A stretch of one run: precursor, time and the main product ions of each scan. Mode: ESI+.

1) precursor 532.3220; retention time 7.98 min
| m/z | rel. int. |
|---|---|
| 109.104 | 16 |
| 121.101 | 15 |
| 156.088 | 16 |
| 180.979 | 16 |
| 188.106 | 37 |
| 189.109 | 14 |
| 204.122 | 17 |
| 222.808 | 14 |
| 249.069 | 14 |
| 274.801 | 16 |
| 286.965 | 15 |
| 299.131 | 16 |
| 345.085 | 16 |
| 357.236 | 14 |
| 359.365 | 14 |
| 362.181 | 14 |
| 379.202 | 16 |
| 459.269 | 14 |
| 495.295 | 100 |
| 496.324 | 16 |
| 512.356 | 16 |
| 517.360 | 14 |

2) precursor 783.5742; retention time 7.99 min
| m/z | rel. int. |
|---|---|
| 122.097 | 4 |
| 171.002 | 6 |
| 189.016 | 6 |
| 199.765 | 4 |
| 203.129 | 4 |
| 285.053 | 4 |
| 294.967 | 4 |
| 301.143 | 10 |
| 333.864 | 4 |
| 393.296 | 100 |
| 394.296 | 51 |
| 395.299 | 7 |
| 404.836 | 4 |
| 411.220 | 4 |
| 413.267 | 66 |
| 414.266 | 18 |
| 415.271 | 7 |
| 505.281 | 8 |
| 682.437 | 4 |
| 699.482 | 4 |
| 781.378 | 4 |
| 781.527 | 4 |

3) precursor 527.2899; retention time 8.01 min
| m/z | rel. int. |
|---|---|
| 133.088 | 18 |
| 184.886 | 26 |
| 198.964 | 14 |
| 231.089 | 17 |
| 243.210 | 13 |
| 299.228 | 15 |
| 303.897 | 18 |
| 321.115 | 16 |
| 361.155 | 17 |
| 389.035 | 15 |
| 398.375 | 15 |
| 428.322 | 14 |
| 455.332 | 13 |
| 483.347 | 16 |
| 484.345 | 17 |
| 493.720 | 13 |
| 510.457 | 15 |
| 524.401 | 15 |
| 524.515 | 14 |
| 525.276 | 21 |
| 525.360 | 15 |
| 527.283 | 100 |

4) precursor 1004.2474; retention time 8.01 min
| m/z | rel. int. |
|---|---|
| 145.156 | 23 |
| 160.142 | 19 |
| 221.085 | 18 |
| 223.058 | 17 |
| 224.064 | 17 |
| 225.045 | 21 |
| 226.055 | 20 |
| 227.017 | 17 |
| 235.931 | 17 |
| 239.087 | 20 |
| 266.998 | 17 |
| 309.117 | 17 |
| 341.012 | 24 |
| 346.021 | 17 |
| 351.116 | 21 |
| 355.065 | 17 |
| 356.065 | 18 |
| 371.113 | 18 |
| 372.157 | 17 |
| 431.107 | 18 |
| 447.901 | 19 |
| 1004.242 | 100 |

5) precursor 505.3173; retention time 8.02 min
| m/z | rel. int. |
|---|---|
| 119.081 | 49 |
| 121.063 | 58 |
| 122.093 | 47 |
| 140.023 | 58 |
| 149.130 | 67 |
| 153.994 | 47 |
| 156.078 | 55 |
| 189.166 | 72 |
| 216.185 | 53 |
| 275.098 | 51 |
| 287.157 | 55 |
| 292.964 | 54 |
| 337.129 | 55 |
| 343.350 | 50 |
| 378.264 | 69 |
| 398.260 | 49 |
| 399.289 | 62 |
| 465.333 | 49 |
| 503.311 | 70 |
| 503.355 | 70 |
| 503.422 | 100 |
| 503.817 | 53 |

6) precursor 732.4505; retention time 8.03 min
| m/z | rel. int. |
|---|---|
| 77.011 | 11 |
| 151.963 | 11 |
| 160.077 | 48 |
| 162.087 | 12 |
| 176.107 | 61 |
| 177.111 | 17 |
| 186.092 | 48 |
| 187.094 | 14 |
| 217.095 | 60 |
| 217.124 | 17 |
| 219.104 | 16 |
| 221.269 | 13 |
| 231.112 | 20 |
| 233.128 | 41 |
| 234.132 | 18 |
| 243.106 | 23 |
| 274.155 | 100 |
| 275.159 | 38 |
| 606.013 | 13 |
| 647.312 | 11 |
| 696.973 | 11 |
| 729.006 | 12 |

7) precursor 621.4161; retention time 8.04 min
| m/z | rel. int. |
|---|---|
| 125.969 | 16 |
| 155.033 | 12 |
| 158.963 | 11 |
| 184.887 | 12 |
| 194.109 | 11 |
| 268.265 | 10 |
| 284.288 | 11 |
| 284.822 | 11 |
| 302.172 | 11 |
| 311.294 | 12 |
| 312.295 | 11 |
| 335.047 | 12 |
| 346.147 | 10 |
| 410.959 | 11 |
| 417.208 | 10 |
| 425.374 | 13 |
| 497.691 | 12 |
| 617.389 | 12 |
| 618.458 | 10 |
| 618.564 | 17 |
| 619.416 | 39 |
| 621.418 | 100 |

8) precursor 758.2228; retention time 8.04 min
| m/z | rel. int. |
|---|---|
| 149.043 | 100 |
| 150.045 | 34 |
| 215.049 | 37 |
| 217.102 | 35 |
| 221.080 | 33 |
| 225.038 | 50 |
| 239.094 | 36 |
| 281.054 | 80 |
| 285.007 | 50 |
| 296.143 | 46 |
| 341.004 | 48 |
| 341.028 | 37 |
| 344.978 | 51 |
| 345.983 | 31 |
| 355.067 | 62 |
| 359.028 | 88 |
| 415.030 | 42 |
| 423.181 | 33 |
| 521.275 | 33 |
| 537.684 | 43 |
| 568.356 | 46 |
| 755.216 | 34 |

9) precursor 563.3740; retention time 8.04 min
| m/z | rel. int. |
|---|---|
| 106.029 | 16 |
| 154.832 | 16 |
| 167.180 | 22 |
| 184.892 | 18 |
| 230.207 | 17 |
| 278.067 | 16 |
| 280.029 | 20 |
| 286.123 | 22 |
| 299.221 | 17 |
| 313.151 | 19 |
| 369.819 | 18 |
| 370.313 | 21 |
| 382.211 | 18 |
| 407.367 | 18 |
| 411.156 | 21 |
| 528.310 | 18 |
| 543.514 | 18 |
| 547.270 | 17 |
| 560.336 | 16 |
| 561.375 | 31 |
| 561.705 | 17 |
| 563.366 | 100 |

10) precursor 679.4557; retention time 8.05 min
| m/z | rel. int. |
|---|---|
| 128.953 | 15 |
| 135.093 | 18 |
| 180.038 | 18 |
| 192.154 | 20 |
| 203.166 | 18 |
| 221.168 | 17 |
| 227.062 | 21 |
| 321.286 | 17 |
| 339.342 | 15 |
| 348.674 | 16 |
| 366.878 | 15 |
| 439.198 | 18 |
| 495.278 | 26 |
| 496.284 | 16 |
| 551.319 | 24 |
| 553.443 | 16 |
| 564.198 | 15 |
| 621.005 | 16 |
| 676.797 | 17 |
| 677.144 | 24 |
| 677.714 | 20 |
| 679.462 | 100 |

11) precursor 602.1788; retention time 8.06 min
| m/z | rel. int. |
|---|---|
| 129.984 | 32 |
| 276.132 | 35 |
| 304.178 | 29 |
| 329.963 | 39 |
| 331.960 | 33 |
| 342.300 | 37 |
| 352.789 | 28 |
| 375.220 | 30 |
| 377.189 | 40 |
| 492.580 | 31 |
| 508.660 | 34 |
| 510.373 | 28 |
| 517.373 | 44 |
| 526.765 | 33 |
| 599.022 | 29 |
| 599.329 | 100 |
| 599.531 | 40 |
| 599.592 | 30 |
| 600.202 | 30 |
| 600.326 | 86 |
| 600.359 | 41 |
| 600.491 | 44 |

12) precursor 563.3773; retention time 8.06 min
| m/z | rel. int. |
|---|---|
| 107.964 | 13 |
| 108.090 | 18 |
| 109.102 | 14 |
| 133.090 | 15 |
| 145.027 | 14 |
| 149.140 | 18 |
| 158.963 | 18 |
| 188.152 | 13 |
| 199.118 | 13 |
| 199.149 | 16 |
| 213.167 | 19 |
| 271.305 | 14 |
| 286.803 | 12 |
| 290.289 | 12 |
| 353.163 | 13 |
| 405.173 | 20 |
| 420.919 | 12 |
| 485.375 | 14 |
| 509.500 | 12 |
| 534.007 | 14 |
| 560.385 | 12 |
| 563.375 | 100 |

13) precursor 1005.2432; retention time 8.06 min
| m/z | rel. int. |
|---|---|
| 173.114 | 21 |
| 175.127 | 23 |
| 185.890 | 20 |
| 223.070 | 20 |
| 225.096 | 30 |
| 245.145 | 27 |
| 259.170 | 21 |
| 282.056 | 21 |
| 285.998 | 21 |
| 301.063 | 23 |
| 304.977 | 23 |
| 355.065 | 26 |
| 359.871 | 25 |
| 413.278 | 23 |
| 438.290 | 24 |
| 511.325 | 22 |
| 512.298 | 21 |
| 617.384 | 22 |
| 667.797 | 20 |
| 695.440 | 21 |
| 1003.246 | 79 |
| 1005.236 | 100 |

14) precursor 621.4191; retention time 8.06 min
| m/z | rel. int. |
|---|---|
| 108.088 | 18 |
| 122.099 | 18 |
| 130.159 | 59 |
| 136.109 | 33 |
| 155.053 | 19 |
| 189.038 | 19 |
| 222.090 | 17 |
| 340.336 | 19 |
| 355.073 | 18 |
| 377.185 | 17 |
| 378.195 | 21 |
| 384.124 | 21 |
| 460.281 | 18 |
| 491.018 | 19 |
| 513.299 | 17 |
| 567.332 | 20 |
| 576.776 | 18 |
| 617.427 | 20 |
| 619.395 | 29 |
| 619.410 | 19 |
| 619.587 | 24 |
| 621.418 | 100 |

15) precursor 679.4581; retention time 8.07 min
| m/z | rel. int. |
|---|---|
| 134.100 | 16 |
| 188.138 | 18 |
| 227.125 | 17 |
| 267.089 | 15 |
| 269.858 | 16 |
| 328.266 | 17 |
| 333.959 | 16 |
| 378.183 | 16 |
| 383.142 | 19 |
| 411.193 | 15 |
| 419.206 | 15 |
| 495.263 | 22 |
| 497.260 | 15 |
| 527.363 | 17 |
| 551.311 | 17 |
| 554.183 | 16 |
| 607.393 | 22 |
| 638.526 | 19 |
| 676.274 | 16 |
| 677.422 | 21 |
| 677.457 | 35 |
| 679.454 | 100 |

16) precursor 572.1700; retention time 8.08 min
| m/z | rel. int. |
|---|---|
| 60.068 | 14 |
| 121.103 | 8 |
| 175.076 | 9 |
| 180.869 | 10 |
| 191.093 | 13 |
| 259.804 | 11 |
| 265.063 | 9 |
| 273.994 | 18 |
| 275.997 | 19 |
| 297.974 | 13 |
| 298.982 | 26 |
| 299.990 | 18 |
| 328.212 | 12 |
| 403.987 | 15 |
| 419.271 | 9 |
| 510.965 | 9 |
| 537.213 | 9 |
| 552.338 | 10 |
| 569.179 | 23 |
| 569.363 | 10 |
| 570.168 | 54 |
| 572.170 | 100 |

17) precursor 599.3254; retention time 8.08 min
| m/z | rel. int. |
|---|---|
| 92.918 | 3 |
| 108.055 | 3 |
| 108.083 | 4 |
| 109.077 | 6 |
| 109.102 | 3 |
| 114.090 | 3 |
| 119.085 | 3 |
| 129.986 | 3 |
| 179.006 | 3 |
| 184.888 | 3 |
| 277.994 | 3 |
| 320.263 | 4 |
| 321.124 | 5 |
| 377.185 | 3 |
| 418.986 | 3 |
| 512.280 | 3 |
| 527.912 | 4 |
| 551.880 | 3 |
| 580.760 | 4 |
| 596.492 | 3 |
| 597.364 | 3 |
| 599.323 | 100 |

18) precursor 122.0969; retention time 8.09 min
| m/z | rel. int. |
|---|---|
| 66.092 | 19 |
| 74.109 | 27 |
| 102.044 | 30 |
| 103.054 | 19 |
| 106.065 | 100 |
| 107.073 | 63 |
| 108.076 | 16 |
| 109.075 | 24 |
| 122.094 | 72 |

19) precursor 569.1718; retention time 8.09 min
| m/z | rel. int. |
|---|---|
| 56.082 | 23 |
| 122.096 | 41 |
| 163.114 | 22 |
| 223.156 | 23 |
| 273.990 | 23 |
| 275.985 | 32 |
| 295.969 | 36 |
| 296.986 | 22 |
| 298.984 | 45 |
| 327.959 | 21 |
| 353.728 | 22 |
| 455.252 | 24 |
| 498.402 | 22 |
| 507.435 | 20 |
| 521.007 | 22 |
| 547.335 | 20 |
| 558.012 | 24 |
| 561.205 | 20 |
| 566.173 | 20 |
| 566.344 | 21 |
| 566.830 | 21 |
| 569.174 | 100 |

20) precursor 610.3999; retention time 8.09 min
| m/z | rel. int. |
|---|---|
| 53.007 | 14 |
| 97.974 | 12 |
| 120.078 | 11 |
| 120.969 | 12 |
| 121.087 | 11 |
| 122.098 | 100 |
| 122.129 | 12 |
| 123.094 | 25 |
| 124.089 | 62 |
| 182.987 | 12 |
| 187.157 | 13 |
| 223.087 | 11 |
| 275.987 | 12 |
| 299.063 | 11 |
| 310.311 | 15 |
| 313.323 | 12 |
| 322.128 | 11 |
| 377.188 | 14 |
| 419.000 | 11 |
| 443.929 | 11 |
| 530.187 | 12 |
| 610.398 | 15 |

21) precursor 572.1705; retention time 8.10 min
| m/z | rel. int. |
|---|---|
| 98.037 | 11 |
| 133.831 | 12 |
| 148.123 | 10 |
| 229.070 | 11 |
| 243.241 | 13 |
| 273.003 | 11 |
| 273.252 | 10 |
| 275.990 | 15 |
| 296.979 | 12 |
| 298.978 | 26 |
| 300.041 | 14 |
| 332.971 | 10 |
| 403.989 | 19 |
| 417.789 | 10 |
| 528.434 | 10 |
| 542.299 | 10 |
| 564.780 | 10 |
| 569.171 | 20 |
| 570.166 | 84 |
| 570.342 | 21 |
| 570.375 | 10 |
| 572.171 | 100 |

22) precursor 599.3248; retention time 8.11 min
| m/z | rel. int. |
|---|---|
| 66.980 | 19 |
| 108.086 | 13 |
| 130.025 | 14 |
| 131.046 | 12 |
| 211.095 | 13 |
| 215.876 | 15 |
| 277.994 | 13 |
| 301.131 | 14 |
| 311.301 | 17 |
| 313.327 | 16 |
| 322.293 | 16 |
| 339.155 | 13 |
| 362.170 | 15 |
| 429.192 | 14 |
| 447.303 | 15 |
| 459.039 | 13 |
| 553.335 | 14 |
| 559.801 | 13 |
| 585.591 | 14 |
| 596.344 | 16 |
| 596.383 | 16 |
| 599.321 | 100 |

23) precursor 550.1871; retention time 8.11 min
| m/z | rel. int. |
|---|---|
| 107.091 | 13 |
| 122.894 | 11 |
| 155.951 | 10 |
| 156.001 | 11 |
| 158.959 | 11 |
| 183.943 | 11 |
| 194.950 | 15 |
| 196.077 | 26 |
| 237.738 | 11 |
| 272.999 | 17 |
| 273.993 | 37 |
| 275.991 | 100 |
| 276.997 | 18 |
| 277.989 | 28 |
| 321.116 | 14 |
| 377.184 | 14 |
| 507.302 | 15 |
| 508.298 | 16 |
| 511.297 | 11 |
| 512.292 | 13 |
| 525.487 | 12 |
| 547.400 | 11 |

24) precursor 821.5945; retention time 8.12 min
| m/z | rel. int. |
|---|---|
| 97.062 | 9 |
| 132.992 | 11 |
| 226.043 | 10 |
| 226.945 | 14 |
| 255.050 | 8 |
| 259.926 | 12 |
| 274.996 | 11 |
| 285.137 | 9 |
| 317.317 | 8 |
| 423.775 | 9 |
| 447.732 | 11 |
| 488.322 | 11 |
| 597.319 | 9 |
| 612.888 | 11 |
| 618.166 | 8 |
| 629.370 | 9 |
| 637.922 | 10 |
| 792.038 | 9 |
| 817.496 | 8 |
| 818.541 | 10 |
| 818.976 | 8 |
| 821.592 | 100 |

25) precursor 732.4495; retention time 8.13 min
| m/z | rel. int. |
|---|---|
| 111.021 | 4 |
| 132.036 | 3 |
| 160.076 | 37 |
| 161.081 | 7 |
| 174.090 | 5 |
| 175.131 | 4 |
| 176.108 | 34 |
| 177.111 | 7 |
| 186.090 | 18 |
| 187.092 | 3 |
| 217.098 | 49 |
| 217.132 | 9 |
| 218.099 | 4 |
| 218.130 | 5 |
| 233.130 | 6 |
| 234.132 | 5 |
| 243.114 | 9 |
| 274.155 | 100 |
| 275.157 | 24 |
| 276.152 | 5 |
| 439.282 | 3 |
| 715.475 | 3 |

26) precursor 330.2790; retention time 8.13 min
| m/z | rel. int. |
|---|---|
| 89.868 | 4 |
| 91.055 | 5 |
| 119.085 | 4 |
| 158.099 | 5 |
| 161.925 | 4 |
| 180.078 | 4 |
| 198.070 | 5 |
| 227.953 | 5 |
| 230.153 | 9 |
| 240.270 | 5 |
| 240.968 | 4 |
| 241.274 | 5 |
| 245.171 | 4 |
| 258.904 | 4 |
| 292.198 | 4 |
| 298.219 | 4 |
| 300.231 | 8 |
| 301.234 | 7 |
| 314.245 | 40 |
| 315.250 | 17 |
| 316.249 | 7 |
| 330.279 | 100 |

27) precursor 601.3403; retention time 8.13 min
| m/z | rel. int. |
|---|---|
| 117.076 | 4 |
| 163.153 | 5 |
| 172.008 | 4 |
| 184.896 | 5 |
| 235.058 | 4 |
| 262.893 | 5 |
| 328.681 | 4 |
| 353.795 | 4 |
| 407.271 | 4 |
| 407.789 | 4 |
| 485.376 | 4 |
| 495.970 | 4 |
| 503.444 | 4 |
| 517.270 | 4 |
| 531.535 | 5 |
| 552.376 | 4 |
| 556.373 | 6 |
| 598.401 | 5 |
| 598.438 | 4 |
| 599.320 | 17 |
| 599.529 | 4 |
| 601.338 | 100 |

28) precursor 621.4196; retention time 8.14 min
| m/z | rel. int. |
|---|---|
| 97.107 | 21 |
| 121.108 | 23 |
| 167.138 | 19 |
| 228.194 | 23 |
| 273.183 | 18 |
| 307.223 | 20 |
| 312.292 | 20 |
| 363.303 | 19 |
| 404.833 | 19 |
| 444.961 | 22 |
| 447.292 | 18 |
| 462.311 | 18 |
| 505.298 | 31 |
| 506.293 | 18 |
| 517.324 | 21 |
| 529.408 | 20 |
| 534.297 | 19 |
| 540.341 | 22 |
| 618.438 | 25 |
| 619.409 | 35 |
| 619.750 | 20 |
| 621.414 | 100 |

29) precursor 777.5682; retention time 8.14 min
| m/z | rel. int. |
|---|---|
| 117.074 | 5 |
| 129.991 | 9 |
| 184.884 | 6 |
| 186.120 | 7 |
| 227.953 | 5 |
| 237.126 | 7 |
| 270.918 | 6 |
| 286.005 | 5 |
| 357.074 | 6 |
| 416.241 | 5 |
| 439.207 | 5 |
| 439.299 | 5 |
| 681.102 | 5 |
| 693.984 | 10 |
| 725.835 | 6 |
| 751.146 | 6 |
| 758.507 | 7 |
| 770.420 | 5 |
| 773.871 | 5 |
| 774.868 | 6 |
| 775.350 | 6 |
| 777.565 | 100 |

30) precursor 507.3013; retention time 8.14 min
| m/z | rel. int. |
|---|---|
| 107.966 | 21 |
| 126.061 | 15 |
| 133.081 | 11 |
| 135.077 | 13 |
| 141.127 | 15 |
| 152.098 | 18 |
| 173.887 | 15 |
| 184.894 | 16 |
| 207.977 | 13 |
| 208.029 | 13 |
| 223.138 | 15 |
| 263.171 | 12 |
| 327.235 | 13 |
| 357.153 | 15 |
| 371.160 | 13 |
| 433.275 | 12 |
| 469.376 | 13 |
| 483.326 | 13 |
| 503.658 | 15 |
| 504.843 | 12 |
| 505.329 | 100 |
| 505.451 | 12 |

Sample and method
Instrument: maXis
This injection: run type: standard; dose: 10 µM; extract: methanol
Study: NIH Pharmacologically Active Library
